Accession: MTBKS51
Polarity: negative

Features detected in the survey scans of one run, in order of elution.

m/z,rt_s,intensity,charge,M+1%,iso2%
806.636,946,1.3e1,-,-,-
222.836,947,6.5e0,-,-,-
216.859,948,4.0e1,-,-,-
118.930,948,2.4e1,-,-,-
197.814,948,1.1e1,-,-,-
145.933,948,1.0e1,-,-,-
136.895,949,4.1e1,-,-,-
135.894,949,1.6e1,-,-,-
425.097,949,9.1e0,-,-,-
263.168,950,2.5e1,-,-,-
451.341,950,1.9e1,-,-,-
118.902,950,1.7e1,-,-,-
487.638,950,9.1e0,-,-,-
409.273,950,3.1e1,-,-,-
132.868,950,7.1e0,-,-,-
144.926,951,3.5e1,-,-,-
479.356,951,1.0e1,-,-,-
201.856,951,2.4e1,-,-,-
184.866,952,2.8e1,-,-,-
308.757,952,2.4e1,-,-,-
683.493,952,2.0e1,-,-,-
102.939,952,2.0e1,-,-,-
485.297,954,2.7e1,-,-,-
701.525,954,1.5e1,-,-,-
199.804,954,1.1e1,-,-,-
741.491,954,1.1e1,-,-,-
926.251,955,1.7e1,-,-,-
219.855,955,1.2e1,-,-,-
118.897,955,1.1e1,-,-,-
208.828,955,2.0e1,-,-,-
274.795,956,2.0e1,-,-,-
469.329,956,2.0e1,-,-,-
901.674,956,9.1e0,-,-,-
374.722,957,1.5e1,-,-,-
392.692,957,9.1e0,-,-,-
162.846,957,1.4e1,-,-,-
308.760,958,2.3e1,-,-,-
197.860,958,2.0e1,-,-,-
453.342,958,3.6e1,-,-,-
925.256,958,2.9e1,-,-,-
485.285,958,2.9e1,-,-,-
234.826,959,3.5e1,-,-,-
713.203,959,1.7e1,-,-,-
198.865,959,1.6e1,-,-,-
236.823,959,1.5e1,-,-,-
125.934,959,3.6e1,-,-,-
310.755,959,1.8e1,-,-,-
325.192,960,2.9e1,-,-,-
805.650,960,2.3e1,-,-,-
197.812,960,1.8e1,-,-,-
174.873,960,1.1e1,-,-,-
208.834,960,1.8e1,-,-,-
701.516,960,1.6e1,-,-,-
339.210,960,1.1e1,-,-,-
395.293,961,3.5e1,-,-,-
312.765,961,9.1e0,-,-,-
141.924,961,7.1e0,-,-,-
409.282,962,3.3e1,-,-,-
174.862,962,1.6e1,-,-,-
299.268,962,7.1e0,-,-,-
118.902,962,1.3e1,-,-,-
123.907,962,1.0e1,-,-,-
195.811,963,1.8e1,-,-,-
341.726,964,1.6e1,-,-,-
283.797,964,1.0e1,-,-,-
216.854,964,3.4e1,-,-,-
424.388,965,2.0e1,-,-,-
1001.269,965,1.8e1,-,-,-
521.328,966,2.1e1,-,-,-
807.624,966,1.4e1,-,-,-
183.863,966,9.1e0,-,-,-
727.474,966,6.1e0,-,-,-
701.504,966,1.0e1,-,-,-
925.250,967,4.2e1,-,-,-
684.538,967,3.5e1,-,-,-
210.828,967,9.1e0,-,-,-
327.255,967,9.1e0,-,-,-
695.527,967,1.7e1,-,-,-
714.195,967,1.7e1,-,-,-
569.359,967,1.2e1,-,-,-
713.534,967,9.4e0,-,-,-
155.867,967,7.1e0,-,-,-
118.905,968,1.3e1,-,-,-
141.930,968,1.1e1,-,-,-
126.931,968,1.3e1,-,-,-
308.756,969,2.4e1,-,-,-
583.392,969,8.1e0,-,-,-
182.875,969,5.1e0,-,-,-
184.867,969,2.6e1,-,-,-
691.533,969,1.6e1,-,-,-
395.277,969,1.2e1,-,-,-
406.271,970,4.4e1,-,-,-
293.183,970,4.0e1,-,-,-
201.863,970,3.0e1,-,-,-
123.900,970,1.0e1,-,-,-
135.898,970,1.7e1,-,-,-
218.825,971,2.3e1,-,-,-
153.877,971,9.1e0,-,-,-
182.988,971,1.6e1,-,-,-
699.507,971,1.2e1,-,-,-
